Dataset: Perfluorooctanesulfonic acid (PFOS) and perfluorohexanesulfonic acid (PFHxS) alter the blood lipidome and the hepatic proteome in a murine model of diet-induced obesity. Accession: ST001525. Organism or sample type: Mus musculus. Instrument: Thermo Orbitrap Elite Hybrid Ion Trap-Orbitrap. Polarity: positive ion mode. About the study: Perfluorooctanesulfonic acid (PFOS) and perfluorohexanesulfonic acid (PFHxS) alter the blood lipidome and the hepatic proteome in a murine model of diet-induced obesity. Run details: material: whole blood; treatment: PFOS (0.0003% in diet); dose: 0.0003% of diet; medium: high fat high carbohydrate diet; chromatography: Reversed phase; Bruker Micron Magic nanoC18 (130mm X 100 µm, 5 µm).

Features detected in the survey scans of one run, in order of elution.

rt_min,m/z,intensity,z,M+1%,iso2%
50.38,1231.294,9.0e3,-,-,-
50.38,989.189,8.1e3,1,99,-
50.38,1055.296,8.0e3,-,-,-
50.38,524.115,7.8e3,-,-,-
50.38,583.119,7.6e3,-,-,-
50.38,654.191,7.5e3,-,-,-
50.38,990.209,6.8e3,-,-,-
50.44,760.200,9.7e3,1,67,-
50.44,434.046,9.3e3,-,-,-
50.44,647.201,7.9e3,-,-,-
50.44,854.247,6.7e3,-,-,-
50.44,702.212,6.0e3,-,-,-
50.51,803.241,1.2e4,-,-,-
50.51,1294.362,1.2e4,-,-,-
50.51,686.181,9.1e3,-,-,-
50.51,419.038,7.1e3,-,-,-
50.51,1054.294,6.2e3,-,-,-
50.58,917.160,1.1e4,-,-,-
50.58,836.197,1.1e4,-,-,-
50.58,789.179,6.8e3,-,-,-
50.64,1298.360,8.2e3,-,-,-
50.64,465.144,5.7e3,-,-,-
50.92,457.084,3.0e3,-,-,-
50.99,401.021,5.7e3,-,-,-
50.99,485.113,5.1e3,-,-,-
50.99,771.078,2.6e3,-,-,-
51.05,617.117,6.4e3,1,49,-
51.05,525.180,6.0e3,-,-,-
51.05,535.970,4.4e3,-,-,-
51.05,427.923,4.2e3,-,-,-
51.05,354.193,3.7e3,-,-,-
51.05,494.390,3.0e3,-,-,-
51.05,435.079,3.0e3,-,-,-
51.12,354.337,7.5e3,-,-,-
51.12,619.152,6.7e3,-,-,-
51.12,413.267,4.3e3,-,-,-
51.12,459.136,3.9e3,-,-,-
51.12,438.297,3.3e3,-,-,-
51.12,812.511,2.7e3,-,-,-
51.20,455.350,4.2e3,-,-,-
51.41,812.614,1.3e4,-,-,-
51.41,832.581,9.2e3,-,-,-
51.41,397.117,7.2e3,-,-,-
51.41,381.297,6.5e3,-,-,-
51.41,353.267,6.0e3,-,-,-
51.41,374.102,5.8e3,-,-,-
51.41,495.188,5.8e3,-,-,-
51.41,774.636,5.4e3,-,-,-
51.41,383.331,5.1e3,-,-,-
51.41,480.186,3.8e3,-,-,-
51.41,620.151,3.6e3,-,-,-
51.41,772.548,3.2e3,-,-,-
51.41,698.059,2.6e3,-,-,-
51.47,441.298,5.8e3,-,-,-
51.68,648.505,9.8e3,-,-,-
51.68,411.362,2.5e3,-,-,-
51.68,774.564,2.2e3,-,-,-
51.75,618.155,1.1e4,-,-,-
51.75,516.306,5.7e3,-,-,-
51.75,762.506,4.7e3,1,43,-
51.75,636.422,4.3e3,-,-,-
51.75,754.535,3.9e3,-,-,-
51.75,830.565,3.7e3,-,-,-
51.75,740.520,3.6e3,-,-,-
51.75,812.540,3.3e3,-,-,-
51.75,582.123,3.1e3,-,-,-
51.75,596.223,2.7e3,-,-,-
51.75,401.342,2.6e3,-,-,-
51.83,811.159,8.1e3,2,84,-
51.83,506.088,7.5e3,-,-,-
51.83,490.290,5.5e3,-,-,-
51.83,603.535,4.7e3,-,-,-
51.83,790.558,4.7e3,-,-,-
51.83,813.157,4.2e3,-,-,-
51.83,450.298,3.7e3,-,-,-
51.90,577.518,1.1e4,1,37,-
51.90,627.533,1.0e4,1,41,-
51.90,787.666,1.0e4,1,57,-
51.90,738.645,8.7e3,1,59,-
51.90,785.650,8.7e3,1,49,-
51.90,725.555,8.6e3,1,46,-
51.90,813.682,8.6e3,1,59,-
51.90,504.306,7.3e3,1,25,-
51.90,718.536,7.3e3,1,50,-
51.90,706.536,7.0e3,1,50,-
51.90,813.618,6.8e3,-,-,-
51.90,731.605,6.3e3,1,37,-
51.90,759.635,5.4e3,-,-,-
51.90,551.502,5.3e3,-,-,-
51.90,833.585,5.2e3,-,-,-
51.90,836.612,4.5e3,-,-,-
51.90,805.263,4.3e3,-,-,-
51.90,834.598,4.3e3,1,70,-
51.90,655.314,4.2e3,-,-,-
51.90,519.102,4.0e3,-,-,-
51.90,626.194,3.9e3,-,-,-
51.90,792.245,3.7e3,-,-,-
51.90,411.094,3.7e3,-,-,-
51.90,775.594,3.4e3,-,-,-
51.90,729.140,3.3e3,-,-,-
51.90,622.514,3.3e3,-,-,-
51.90,746.568,3.1e3,-,-,-
51.90,650.438,3.1e3,-,-,-
51.90,720.588,3.1e3,-,-,-
51.90,796.582,2.8e3,-,-,-
51.90,507.247,2.8e3,-,-,-
51.90,629.549,2.8e3,-,-,-
51.90,622.369,2.8e3,-,-,-
51.90,618.375,2.6e3,-,-,-
51.90,761.202,2.3e3,-,-,-
51.90,551.331,2.2e3,-,-,-
51.90,837.197,2.2e3,-,-,-
51.97,590.322,9.8e3,1,34,-
51.97,546.487,3.5e3,-,-,-
51.97,522.355,3.3e3,-,-,-
52.04,464.314,1.1e4,-,-,-
52.04,509.098,2.0e3,-,-,-
52.11,391.091,1.1e4,2,72,-
52.11,504.344,7.9e3,-,-,-
52.11,570.355,7.3e3,1,34,-
52.11,575.095,7.1e3,-,-,-
52.11,550.328,5.2e3,-,-,-
52.11,392.590,4.9e3,-,-,-
52.11,501.078,3.5e3,-,-,-
52.11,414.270,3.2e3,-,-,-
52.11,360.323,2.8e3,-,-,-
52.11,427.060,2.8e3,-,-,-
52.11,605.551,2.4e3,-,-,-
52.11,399.769,2.4e3,-,-,-
52.18,393.297,5.0e3,-,-,-
52.33,357.146,6.1e3,-,-,-
52.33,364.261,2.2e3,-,-,-
52.38,371.162,3.3e3,-,-,-
52.38,385.274,1.5e3,-,-,-
52.38,601.519,1.1e3,-,-,-
52.38,368.388,9.4e2,-,-,-
52.43,465.250,2.7e3,-,-,-
52.43,443.929,1.6e3,-,-,-
52.43,481.263,1.6e3,-,-,-
52.43,362.277,9.9e2,-,-,-
52.45,392.157,4.4e3,-,-,-
52.45,363.196,1.7e3,-,-,-
52.45,410.167,1.2e3,-,-,-
52.45,400.271,9.9e2,-,-,-
52.53,471.131,1.2e4,1,20,-
52.53,449.149,1.1e4,1,19,-
52.53,597.059,3.9e3,1,40,-
52.53,911.143,2.7e3,1,83,52
52.53,351.131,2.5e3,-,-,-
52.53,369.140,1.7e3,-,-,-
52.60,418.880,7.2e3,-,-,-
52.60,493.113,1.4e3,-,-,-
52.60,379.161,1.0e3,-,-,-
52.60,414.063,1.0e3,-,-,-
52.60,627.196,8.5e2,-,-,-
52.66,638.214,1.4e3,-,-,-
52.66,460.910,1.0e3,-,-,-
52.70,476.314,8.5e3,1,22,-
52.70,703.212,9.2e2,-,-,-
52.73,411.094,3.9e3,1,29,-
52.73,559.130,2.4e3,-,-,-
52.73,383.156,1.4e3,-,-,-
52.73,452.076,1.1e3,-,-,-
52.73,454.172,1.1e3,-,-,-
52.73,912.522,9.6e2,-,-,-
52.75,436.890,4.6e3,-,-,-
52.75,361.273,3.5e3,-,-,-
52.75,364.974,1.3e3,-,-,-
52.75,625.518,1.2e3,-,-,-
52.75,420.188,9.5e2,-,-,-
52.75,765.177,9.2e2,-,-,-
52.83,387.193,5.7e3,1,25,-
52.83,477.917,3.0e3,-,-,-
52.83,371.264,2.0e3,-,-,-
52.83,448.100,1.0e3,-,-,-
52.83,668.175,8.2e2,-,-,-
52.87,495.128,1.0e4,1,21,-
52.87,377.091,6.4e3,1,17,-
52.87,530.137,2.5e3,-,-,-
52.87,439.342,2.5e3,-,-,-
52.87,594.376,1.2e3,-,-,-
52.87,727.370,1.2e3,-,-,-
52.87,562.349,1.0e3,-,-,-
52.90,459.906,1.1e4,-,-,-
52.90,406.172,2.1e3,-,-,-
52.90,603.104,1.8e3,-,-,-
52.90,365.145,1.7e3,-,-,-
52.90,359.240,1.3e3,-,-,-
52.90,547.491,1.1e3,-,-,-
52.90,409.175,1.1e3,-,-,-
52.90,367.882,9.4e2,-,-,-
52.90,598.154,8.4e2,-,-,-
52.92,696.277,3.7e3,1,33,-
52.92,625.084,3.2e3,1,27,-
52.92,580.360,1.5e3,-,-,-
52.92,507.248,1.5e3,-,-,-
52.92,599.503,1.3e3,-,-,-
52.92,565.163,1.3e3,-,-,-
52.92,477.357,1.1e3,-,-,-
52.95,507.121,4.7e3,-,-,-
52.95,408.909,2.2e3,-,-,-
52.95,434.086,1.5e3,-,-,-
52.95,465.083,1.4e3,-,-,-
52.95,746.568,1.1e3,-,-,-
53.01,424.897,3.8e3,-,-,-
53.01,554.854,1.7e3,-,-,-
53.01,454.901,1.6e3,-,-,-
53.01,552.344,1.5e3,-,-,-
53.01,494.932,1.3e3,-,-,-
53.01,500.933,1.2e3,-,-,-
53.01,483.248,1.1e3,-,-,-
53.01,836.614,9.2e2,-,-,-
53.04,528.344,4.8e3,1,35,-
53.04,653.194,1.2e3,-,-,-
53.04,601.519,9.2e2,-,-,-
53.10,599.253,1.0e3,-,-,-
53.10,720.589,9.9e2,-,-,-
53.14,792.244,1.4e3,-,-,-
53.14,592.191,1.2e3,-,-,-
53.14,652.381,1.0e3,-,-,-
53.14,435.079,1.0e3,-,-,-
53.14,540.112,9.1e2,-,-,-
53.14,433.065,8.3e2,-,-,-
53.19,604.538,1.6e3,-,-,-
53.19,726.559,1.3e3,-,-,-
53.19,857.204,1.2e3,-,-,-
53.19,647.201,9.8e2,-,-,-
53.19,640.090,9.1e2,-,-,-
53.23,672.278,2.5e3,-,-,-
53.23,581.284,1.9e3,-,-,-
53.23,656.318,1.7e3,-,-,-
53.23,732.608,1.4e3,-,-,-
53.23,834.600,1.0e3,-,-,-
53.23,541.292,9.6e2,-,-,-
53.30,601.088,2.2e3,-,-,-
53.30,666.396,1.4e3,-,-,-
53.30,805.263,1.2e3,-,-,-
53.30,559.303,1.2e3,-,-,-
53.30,623.316,1.1e3,-,-,-
53.30,1223.344,1.1e3,-,-,-
53.30,493.113,1.1e3,-,-,-
53.30,591.359,1.1e3,-,-,-
53.30,791.561,1.0e3,-,-,-
53.30,791.624,1.0e3,-,-,-
53.38,763.593,1.5e3,-,-,-
53.38,708.169,1.2e3,-,-,-
53.38,765.178,1.1e3,-,-,-
53.38,802.162,1.1e3,-,-,-
53.38,637.426,9.8e2,-,-,-
53.38,448.099,8.6e2,-,-,-
53.45,528.272,2.2e3,-,-,-
53.45,568.264,2.0e3,-,-,-
53.45,621.300,1.4e3,-,-,-
53.45,441.240,1.4e3,-,-,-
53.45,635.384,1.2e3,-,-,-
53.45,803.242,1.2e3,-,-,-
53.45,855.514,1.2e3,-,-,-
53.45,755.619,1.2e3,-,-,-
53.45,636.387,1.1e3,-,-,-
53.45,677.297,1.1e3,-,-,-
53.45,537.227,9.3e2,-,-,-
53.45,361.032,8.6e2,-,-,-
53.50,425.288,6.7e3,1,21,-
53.50,518.322,6.1e3,1,29,-
53.50,596.356,2.4e3,1,39,-
53.50,437.193,1.6e3,-,-,-
53.50,730.160,9.8e2,-,-,-
53.50,811.489,9.7e2,-,-,-
53.53,701.558,1.2e3,-,-,-
53.53,570.282,1.1e3,-,-,-
53.53,723.437,1.1e3,-,-,-
53.53,841.154,8.9e2,-,-,-
53.53,839.197,8.4e2,-,-,-
53.60,628.194,1.2e3,-,-,-
53.60,358.071,1.2e3,-,-,-
53.65,666.210,1.4e3,-,-,-
53.65,655.121,1.3e3,-,-,-
53.65,595.137,1.2e3,-,-,-
53.65,798.563,8.6e2,-,-,-
53.71,686.182,3.5e3,-,-,-
53.71,836.198,2.6e3,-,-,-
53.77,854.246,1.6e3,-,-,-
53.81,432.067,1.0e3,-,-,-
53.86,702.213,4.3e3,1,51,43
53.86,837.198,2.1e3,-,-,-
53.86,687.182,1.8e3,1,65,36
53.86,648.279,1.2e3,-,-,-
53.89,598.184,8.4e2,-,-,-
53.89,729.141,8.3e2,-,-,-
53.96,761.203,2.0e3,-,-,-
53.96,1224.343,1.1e3,-,-,-
53.99,782.226,7.0e3,1,30,-
53.99,1072.306,4.2e3,1,95,94
53.99,1220.344,2.4e3,-,-,-
53.99,1146.325,2.1e3,1,100,110
53.99,1130.314,1.9e3,-,-,-
53.99,1128.315,1.7e3,-,-,-
53.99,838.196,1.7e3,-,-,-
53.99,983.256,1.5e3,-,-,-
53.99,982.257,1.4e3,-,-,-
53.99,909.258,1.3e3,-,-,-
53.99,932.224,1.3e3,-,-,-
53.99,1188.306,1.2e3,-,-,-
53.99,1296.363,1.1e3,-,-,-
53.99,640.249,9.6e2,-,-,-
53.99,855.246,9.2e2,-,-,-
53.99,1115.286,9.1e2,-,-,-
53.99,1006.242,9.0e2,-,-,-
53.99,968.247,8.9e2,-,-,-
54.08,498.346,1.1e3,-,-,-
54.08,449.121,8.5e2,-,-,-
54.08,411.094,8.3e2,-,-,-
54.11,819.211,9.3e2,-,-,-
54.11,596.136,8.1e2,-,-,-
54.11,375.095,8.0e2,-,-,-
54.14,670.174,9.5e2,-,-,-
54.20,1187.307,1.8e3,-,-,-
54.20,1185.307,1.5e3,-,-,-
54.20,874.202,1.1e3,-,-,-
54.20,1189.306,8.6e2,-,-,-
54.20,1041.267,8.3e2,-,-,-
54.20,1259.327,8.1e2,1,107,-
54.23,799.182,1.3e3,-,-,-
54.23,361.032,8.8e2,-,-,-
54.30,419.316,8.1e2,-,-,-
54.42,425.215,8.7e2,-,-,-
54.47,392.288,9.2e2,-,-,-
